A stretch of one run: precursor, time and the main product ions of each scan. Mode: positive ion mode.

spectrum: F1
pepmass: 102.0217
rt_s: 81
mass_to_charge: [56.050, 56.965, 58.065, 59.930, 60.045, 60.987, 60.995, 74.060, 74.068, 78.997, 79.006, 84.011, 84.089, 85.028, 87.068, 97.007, 99.012, 102.022]
rel_int: [15, 13, 14, 11, 93, 41, 106, 21, 11, 134, 85, 41, 17, 23, 102, 1000, 13, 393]

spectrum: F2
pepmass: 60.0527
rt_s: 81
mass_to_charge: [58.933, 59.931, 59.941, 59.961, 60.045, 60.053, 60.081, 60.373]
rel_int: [32, 21, 14, 45, 668, 1000, 630, 11]

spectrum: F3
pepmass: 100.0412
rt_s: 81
mass_to_charge: [55.054, 56.965, 57.935, 58.933, 58.943, 58.998, 77.008, 79.018, 82.014, 88.023, 95.019]
rel_int: [47, 133, 73, 58, 35, 1000, 921, 37, 578, 53, 303]

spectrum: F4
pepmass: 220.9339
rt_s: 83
mass_to_charge: [72.081, 90.977, 92.081, 185.129, 186.112, 203.138, 204.122]
rel_int: [489, 1000, 72, 116, 155, 84, 176]

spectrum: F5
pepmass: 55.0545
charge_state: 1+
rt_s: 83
mass_to_charge: [50.617, 51.023, 53.003, 53.014, 53.039, 55.055]
rel_int: [11, 13, 159, 20, 397, 1000]

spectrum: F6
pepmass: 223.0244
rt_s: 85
mass_to_charge: [92.080, 99.033, 223.025]
rel_int: [276, 113, 1000]

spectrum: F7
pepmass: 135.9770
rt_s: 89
mass_to_charge: [55.054, 56.050, 57.034, 82.065, 83.049, 91.054, 100.076, 101.060, 118.086]
rel_int: [726, 478, 365, 515, 649, 633, 733, 916, 1000]

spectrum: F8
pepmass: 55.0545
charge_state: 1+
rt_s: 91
mass_to_charge: [51.023, 53.003, 53.039, 55.055]
rel_int: [14, 166, 373, 1000]

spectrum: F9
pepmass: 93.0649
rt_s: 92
mass_to_charge: [53.039, 75.026, 91.054, 93.065]
rel_int: [448, 136, 1000, 165]

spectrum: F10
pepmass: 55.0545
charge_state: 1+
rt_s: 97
mass_to_charge: [51.023, 53.003, 53.039, 55.055]
rel_int: [20, 152, 375, 1000]

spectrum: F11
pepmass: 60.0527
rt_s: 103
mass_to_charge: [54.006, 60.053]
rel_int: [7, 1000]

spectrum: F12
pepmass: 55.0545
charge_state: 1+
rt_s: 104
mass_to_charge: [51.023, 53.003, 53.039, 55.054]
rel_int: [15, 168, 350, 1000]

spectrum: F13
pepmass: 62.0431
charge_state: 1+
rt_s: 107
mass_to_charge: [57.025, 62.043]
rel_int: [34, 1000]

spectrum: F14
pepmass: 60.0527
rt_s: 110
mass_to_charge: [54.006, 60.053]
rel_int: [5, 1000]

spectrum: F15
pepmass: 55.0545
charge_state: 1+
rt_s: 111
mass_to_charge: [51.023, 53.003, 53.014, 53.039, 55.054]
rel_int: [14, 142, 19, 343, 1000]

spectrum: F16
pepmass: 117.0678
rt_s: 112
mass_to_charge: [70.065, 71.068]
rel_int: [269, 1000]

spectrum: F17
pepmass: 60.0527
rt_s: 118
mass_to_charge: [53.003, 60.053]
rel_int: [11, 1000]

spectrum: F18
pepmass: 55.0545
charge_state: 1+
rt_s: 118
mass_to_charge: [51.023, 53.002, 53.039, 55.055]
rel_int: [18, 144, 305, 1000]

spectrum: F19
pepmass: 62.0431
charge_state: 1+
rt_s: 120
mass_to_charge: [55.403, 57.037, 60.440, 62.043]
rel_int: [37, 30, 37, 1000]

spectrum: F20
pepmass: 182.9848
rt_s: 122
mass_to_charge: [81.033, 105.033, 112.014, 123.044, 137.023, 137.059, 137.070, 139.050, 155.974, 165.066, 166.086]
rel_int: [31, 44, 26, 31, 83, 43, 29, 30, 42, 1000, 74]

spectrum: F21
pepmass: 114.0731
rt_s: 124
mass_to_charge: [55.935, 68.050, 72.081, 72.937, 73.047, 86.060, 86.071, 90.948, 91.057, 108.958]
rel_int: [13, 34, 17, 1000, 17, 12, 14, 616, 80, 167]

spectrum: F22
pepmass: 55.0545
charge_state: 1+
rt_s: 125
mass_to_charge: [51.023, 53.003, 53.039, 55.055]
rel_int: [17, 156, 384, 1000]

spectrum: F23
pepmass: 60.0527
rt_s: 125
mass_to_charge: [54.006, 60.053]
rel_int: [6, 1000]

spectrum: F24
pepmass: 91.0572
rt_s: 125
mass_to_charge: [55.054, 55.935, 59.889, 61.011, 62.990, 65.039, 72.937, 73.047, 73.084, 79.021, 81.000, 91.058]
rel_int: [10, 11, 7, 28, 46, 26, 550, 297, 11, 77, 44, 1000]

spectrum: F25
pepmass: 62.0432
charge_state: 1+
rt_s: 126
mass_to_charge: [52.480, 53.348, 54.155, 62.043]
rel_int: [33, 31, 28, 1000]

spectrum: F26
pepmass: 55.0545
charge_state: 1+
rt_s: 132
mass_to_charge: [51.023, 53.003, 53.039, 55.055]
rel_int: [9, 151, 313, 1000]

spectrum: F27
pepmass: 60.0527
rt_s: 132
mass_to_charge: [54.006, 60.053]
rel_int: [13, 1000]

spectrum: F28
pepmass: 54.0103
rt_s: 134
mass_to_charge: [52.027, 54.009]
rel_int: [75, 1000]

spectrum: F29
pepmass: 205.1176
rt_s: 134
mass_to_charge: [56.039, 68.049, 80.877, 82.065, 88.039, 98.060, 100.076, 110.060, 116.070, 128.070, 130.086, 142.086, 144.066, 149.023, 159.084, 160.004, 163.075, 165.154, 169.061, 177.006, 187.072, 187.107, 188.091, 195.017]
rel_int: [52, 107, 58, 68, 283, 123, 402, 137, 141, 1000, 65, 164, 79, 295, 66, 53, 104, 57, 78, 145, 65, 814, 82, 95]

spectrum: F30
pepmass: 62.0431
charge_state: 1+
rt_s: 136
mass_to_charge: [51.156, 56.936, 62.043]
rel_int: [32, 27, 1000]

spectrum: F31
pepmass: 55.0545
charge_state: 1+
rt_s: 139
mass_to_charge: [51.023, 53.002, 53.039, 55.055]
rel_int: [14, 153, 368, 1000]

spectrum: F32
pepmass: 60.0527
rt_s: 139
mass_to_charge: [54.006, 58.037, 60.053]
rel_int: [12, 5, 1000]

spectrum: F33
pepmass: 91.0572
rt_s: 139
mass_to_charge: [55.054, 55.935, 61.011, 62.990, 65.039, 67.076, 72.937, 73.047, 73.084, 77.005, 79.021, 81.000, 91.058]
rel_int: [19, 12, 32, 39, 31, 8, 625, 259, 15, 10, 55, 48, 1000]

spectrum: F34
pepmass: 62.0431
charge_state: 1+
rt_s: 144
mass_to_charge: [51.822, 59.349, 62.043]
rel_int: [28, 34, 1000]

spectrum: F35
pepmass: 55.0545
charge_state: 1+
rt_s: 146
mass_to_charge: [51.023, 53.002, 53.039, 55.055]
rel_int: [10, 142, 348, 1000]

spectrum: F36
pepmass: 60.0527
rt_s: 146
mass_to_charge: [54.006, 60.053]
rel_int: [9, 1000]

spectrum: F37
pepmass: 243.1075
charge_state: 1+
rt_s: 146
mass_to_charge: [57.070, 69.033, 70.065, 95.884, 116.966, 151.908, 159.013, 183.111, 197.092, 199.044, 201.060, 225.121, 241.090]
rel_int: [47, 36, 1000, 46, 628, 45, 291, 76, 113, 46, 81, 62, 63]

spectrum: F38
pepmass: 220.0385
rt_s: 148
mass_to_charge: [54.058, 66.005, 70.065, 86.060, 87.044, 92.081, 104.071, 127.878, 142.049, 156.065, 156.101, 174.076, 174.113, 184.096, 202.107, 203.838]
rel_int: [320, 324, 307, 507, 388, 364, 527, 312, 613, 376, 715, 548, 711, 501, 1000, 348]

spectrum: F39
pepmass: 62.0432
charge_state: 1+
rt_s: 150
mass_to_charge: [54.192, 60.111, 62.043]
rel_int: [29, 30, 1000]

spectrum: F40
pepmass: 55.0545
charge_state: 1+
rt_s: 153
mass_to_charge: [51.023, 52.921, 53.002, 53.014, 53.039, 55.054]
rel_int: [18, 7, 135, 20, 334, 1000]

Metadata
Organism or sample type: Homo sapiens
Sample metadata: material: stool; extract: lyophilized; method: LC-MS/MS positive, data-dependent MS2 setting IE2; treatment: vegan diet
Study: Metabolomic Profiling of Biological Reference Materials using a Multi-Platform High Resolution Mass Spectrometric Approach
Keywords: Metabolomics, Biofluid
